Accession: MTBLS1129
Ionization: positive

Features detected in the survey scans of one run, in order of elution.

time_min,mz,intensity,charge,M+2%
0.07,220.023,6.3e3,-,-
0.13,220.023,6.8e3,-,-
0.15,231.907,5.9e3,-,-
0.15,218.977,4.6e3,-,-
0.18,220.169,4.6e3,-,-
0.19,236.999,4.8e3,-,-
0.19,232.927,6.5e3,-,-
0.21,218.977,4.9e3,-,-
0.22,220.166,4.6e3,-,-
0.24,184.002,5.5e3,-,-
0.25,272.936,5.5e3,-,-
0.26,236.999,4.1e3,-,-
0.27,231.910,5.5e3,-,-
0.27,145.003,4.0e3,-,-
0.27,295.121,1.1e4,1,66
0.27,305.149,7.0e3,1,35
0.27,259.143,5.2e3,-,-
0.27,218.977,4.6e3,-,-
0.28,265.146,9.7e3,-,-
0.29,313.167,4.1e3,-,-
0.29,112.111,2.8e4,1,-
0.29,230.889,3.8e3,-,-
0.30,369.682,4.5e3,-,-
0.30,257.979,2.2e4,-,-
0.30,169.045,2.0e4,-,-
0.30,245.234,8.9e3,-,-
0.30,168.566,8.7e3,-,-
0.30,126.997,8.7e3,-,-
0.30,202.632,8.6e3,-,-
0.30,145.008,7.7e3,-,-
0.30,168.024,7.5e3,-,-
0.30,274.968,7.4e3,-,-
0.30,159.560,6.3e3,-,-
0.30,186.036,5.2e3,-,-
0.30,186.635,4.8e3,-,-
0.30,188.057,4.6e3,-,-
0.30,189.053,4.4e3,-,-
0.31,151.036,2.9e4,1,16
0.31,82.012,2.8e4,-,-
0.31,224.989,2.0e4,-,-
0.31,198.940,1.8e4,-,-
0.31,146.029,1.6e4,-,-
0.31,262.007,1.2e4,-,-
0.31,124.040,1.0e4,-,-
0.31,178.120,9.7e3,-,-
0.31,125.037,9.5e3,-,-
0.31,323.093,8.7e3,-,-
0.31,244.165,7.7e3,-,-
0.31,171.100,7.6e3,2,-
0.31,341.103,7.1e3,-,-
0.31,216.950,6.7e3,-,-
0.31,73.531,6.1e3,-,-
0.31,206.620,6.0e3,-,-
0.31,83.013,4.2e3,-,-
0.31,275.987,3.9e3,-,-
0.31,177.571,3.8e3,-,-
0.31,225.988,1.8e4,-,-
0.31,239.966,1.8e4,-,-
0.31,372.263,7.9e3,-,-
0.31,342.103,7.3e3,-,-
0.31,222.153,5.7e3,-,-
0.31,109.074,4.6e3,-,-
0.31,126.101,3.8e3,-,-
0.32,299.042,1.9e4,-,-
0.32,317.054,6.2e3,-,-
0.32,298.188,5.6e3,-,-
0.32,169.094,1.8e4,-,-
0.32,421.136,1.2e4,-,-
0.32,262.143,6.6e3,-,-
0.32,406.001,6.5e3,-,-
0.32,503.241,6.5e3,-,-
0.33,336.847,2.9e4,-,-
0.33,189.159,2.4e4,-,-
0.33,376.975,2.2e4,-,-
0.33,391.116,1.9e4,-,-
0.33,361.002,1.7e4,-,-
0.33,442.966,1.6e4,-,-
0.33,519.215,8.7e3,-,-
0.33,200.041,8.3e3,-,-
0.33,178.058,8.1e3,-,-
0.33,188.175,6.3e3,-,-
0.33,491.050,5.9e3,-,-
0.33,471.136,5.8e3,-,-
0.33,403.145,5.5e3,-,-
0.33,484.040,4.5e3,-,-
0.33,306.989,2.7e4,-,-
0.33,387.009,2.7e4,-,-
0.33,358.836,2.6e4,-,-
0.33,219.083,2.3e4,-,-
0.33,512.788,1.9e4,-,-
0.33,124.922,1.6e4,-,-
0.33,428.824,1.5e4,-,-
0.33,319.021,1.3e4,-,-
0.33,487.110,1.2e4,-,-
0.33,503.085,9.3e3,-,-
0.33,419.121,7.9e3,-,-
0.33,179.090,7.0e3,-,-
0.33,544.904,5.4e3,-,-
0.34,196.049,1.6e4,-,-
0.34,334.993,1.3e4,-,-
